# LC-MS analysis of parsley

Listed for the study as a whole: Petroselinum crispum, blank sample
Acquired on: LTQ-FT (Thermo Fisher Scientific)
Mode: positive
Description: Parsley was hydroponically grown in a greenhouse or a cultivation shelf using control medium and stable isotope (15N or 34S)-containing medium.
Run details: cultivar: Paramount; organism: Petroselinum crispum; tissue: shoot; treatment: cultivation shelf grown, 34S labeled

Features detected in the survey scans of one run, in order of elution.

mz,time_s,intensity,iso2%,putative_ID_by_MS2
433.1141,2674,6.0e5,1,
783.2489,2676,2.2e5,4,
847.2348,2676,1.6e5,4,
817.2225,2678,7.0e5,7,
853.3197,2678,1.6e5,4,
695.1483,2681,1.0e6,7,
433.1718,2683,3.5e5,-,
845.2766,2685,2.2e5,4,
430.1354,2687,1.1e6,1,
497.1150,2687,9.6e5,1,
825.2126,2687,7.8e5,7,
413.1090,2687,5.0e5,1,
479.1050,2687,3.8e5,-,
661.1642,2687,2.8e5,3,
458.1675,2687,2.6e5,-,
681.2274,2687,2.2e5,3,
842.2398,2687,2.1e5,4,
249.0612,2687,1.5e5,-,
308.1066,2689,1.8e5,-,
635.2574,2691,4.1e5,3,
555.1574,2694,7.3e5,2,
719.2066,2694,4.6e5,4,
883.2555,2694,2.9e5,5,
471.1505,2696,1.7e6,2,
307.1028,2696,1.7e6,1,
488.1776,2696,1.6e6,2,
613.2001,2696,5.0e5,2,
516.2098,2696,4.4e5,1,
777.2492,2696,3.4e5,4,
348.1300,2696,3.2e5,-,
941.2990,2696,2.1e5,5,
509.1081,2696,1.7e5,4,
289.0926,2696,1.6e5,-,
697.1642,2698,6.9e5,4,
900.2834,2698,1.5e5,6,
667.1528,2700,1.5e6,5,
665.2857,2704,6.1e5,3,
1035.3086,2706,3.3e5,6,
589.1964,2708,3.1e5,3,
977.2670,2708,2.6e5,6,
565.1393,2716,5.5e5,6,
565.1228,2716,3.3e5,5,
565.1548,2718,3.5e7,5,
271.0615,2718,2.8e5,-,
1129.3148,2720,5.1e6,21,
371.2087,2730,1.9e5,-,
599.2007,2739,4.6e5,2,
581.1905,2739,1.8e5,2,
429.1409,2742,6.3e5,-,
446.1682,2742,2.2e5,1,
695.2972,2748,3.4e5,3,
463.1259,2750,1.8e5,-,
449.1100,2752,2.9e5,-,
1159.3261,2752,1.7e5,7,
1189.3343,2754,6.3e5,12,
667.1539,2768,7.8e5,5,
697.1665,2771,2.5e5,4,
595.1649,2781,1.7e7,6,C27H31O15+
1189.3348,2781,3.0e6,23,
301.0721,2781,1.6e5,-,
373.2232,2794,6.5e5,1,
438.2351,2794,2.0e5,-,
535.1104,2798,4.7e5,1,
651.1561,2807,4.1e6,8,
663.2700,2812,2.0e5,3,
593.2838,2812,1.8e5,1,
697.1649,2818,1.4e5,3,
433.1138,2830,1.2e6,1,
737.2337,2834,2.2e5,5,
900.3854,2836,2.4e5,5,
679.3001,2839,2.4e6,8,
677.2865,2839,2.9e5,14,
654.1786,2841,1.6e5,-,
486.2575,2843,6.5e5,-,
521.1324,2843,4.0e5,2,
937.4599,2845,6.2e5,7,
1119.3927,2845,4.2e5,8,
339.0939,2845,3.6e5,-,
1301.3245,2849,1.9e6,31,
162.8548,2853,3.0e5,-,
130.3145,2853,1.5e5,-,
187.0603,2855,2.1e5,-,
108.5008,2855,1.7e5,-,
434.2115,2855,1.5e5,-,
260.4312,2855,1.5e5,-,
650.1547,2858,8.2e6,-,
217.1687,2858,7.8e6,-,
217.2802,2858,2.9e6,-,
130.2350,2858,2.8e6,-,
216.9459,2858,2.5e6,-,
130.2751,2858,2.3e6,-,
649.1575,2858,1.6e6,-,
130.1949,2858,1.3e6,-,
651.1769,2858,1.2e6,-,
216.8347,2858,9.1e5,-,
162.7935,2858,8.3e5,-,
130.1549,2858,6.6e5,-,
118.8042,2858,3.7e5,-,
651.1982,2858,3.6e5,-,
325.3386,2858,2.6e5,-,
162.7309,2858,2.3e5,-,
162.8574,2858,2.3e5,-,
108.5011,2858,2.2e5,-,
439.6515,2858,2.1e5,-,
187.1435,2858,2.0e5,-,
162.7322,2858,2.0e5,-,
118.9043,2858,1.9e5,-,
118.7709,2858,1.7e5,-,
439.1965,2858,1.6e5,-,
297.0416,2858,1.6e5,-,
360.1942,2858,1.6e5,-,
360.5549,2858,1.5e5,-,
119.0046,2858,1.4e5,-,
118.9712,2858,1.4e5,-,
296.7968,2858,1.4e5,-,
651.1549,2860,1.2e8,6,
648.1624,2860,3.4e5,-,
187.0611,2860,2.3e5,-,
118.7708,2860,2.3e5,-,
187.1431,2860,2.2e5,-,
108.5016,2860,2.1e5,-,
217.1640,2860,1.7e5,-,
651.1123,2862,1.1e6,-,
130.3154,2862,9.8e5,-,
130.3556,2862,4.3e5,-,
216.9470,2862,4.0e5,-,
646.1797,2862,2.8e5,-,
216.8355,2862,2.7e5,-,
162.9176,2862,2.2e5,-,
162.9186,2862,2.1e5,-,
271.0618,2862,2.1e5,-,
108.5566,2862,1.9e5,-,
108.5569,2862,1.7e5,-,
130.3955,2862,1.6e5,-,
162.7293,2862,1.5e5,-,
162.8561,2864,3.8e5,-,
325.3330,2864,3.3e5,-,
130.3553,2864,3.0e5,-,
325.8399,2864,2.7e5,-,
656.2058,2864,2.5e5,-,
130.1146,2864,2.0e5,-,
650.1748,2864,1.7e5,-,
130.3152,2866,1.1e6,-,
325.8294,2866,5.3e5,-,
325.8346,2866,4.5e5,-,
162.8549,2866,4.2e5,-,
325.3279,2866,3.8e5,-,
651.1990,2866,1.7e5,-,
650.1320,2866,1.6e5,-,
217.2803,2868,2.3e6,-,
210.8398,2868,2.8e5,-,
210.9450,2868,2.1e5,-,
647.1718,2868,1.9e5,-,
118.8376,2868,1.9e5,-,
714.3487,2870,2.8e5,-,
597.3874,2870,2.2e5,-,
599.0808,2870,2.2e5,-,
715.5581,2870,2.1e5,-,
130.3153,2872,4.9e5,-,
223.7708,2872,1.4e5,-,
128.0095,2872,1.4e5,-,
713.1435,2872,1.4e5,-,
210.7346,2872,1.4e5,-,
1301.3237,2880,1.9e6,18,
598.2315,2889,1.2e7,8,
1331.3395,2889,6.5e5,11,
642.2262,2889,1.4e5,5,
598.2148,2891,1.7e5,10,
457.2103,2902,4.2e5,1,
1361.3489,2909,1.3e6,22,
680.1632,2913,2.1e5,-,
681.1194,2915,4.9e5,6,
136.2375,2915,1.6e5,-,
681.1659,2917,5.7e7,7,
446.1687,2917,1.8e6,1,
467.0995,2917,1.9e5,4,
474.2010,2919,6.6e5,-,
429.1423,2923,8.1e5,1,
393.1211,2923,3.8e5,-,
411.1319,2923,3.6e5,-,
551.1454,2923,2.1e5,-,
724.3645,2926,5.4e5,4,
679.2786,2926,3.1e5,13,
679.3231,2926,1.6e5,14,
679.3004,2928,2.1e7,9,
717.2630,2930,1.9e5,-,
642.2219,2937,1.9e6,4,
677.2876,2947,3.2e5,-,
737.1570,2949,9.4e6,10,
737.1310,2951,1.7e5,10,
459.2243,2955,9.8e5,1,
665.2119,2961,5.8e5,3,
651.1574,2963,2.4e6,7,
823.2346,2965,6.7e5,7,
466.2668,2969,2.0e5,-,
609.1849,2980,1.7e5,3,
519.0991,2993,2.9e5,7,
519.1121,2995,1.9e7,5,
1037.2318,2995,5.9e5,10,
767.1720,2999,9.6e5,6,
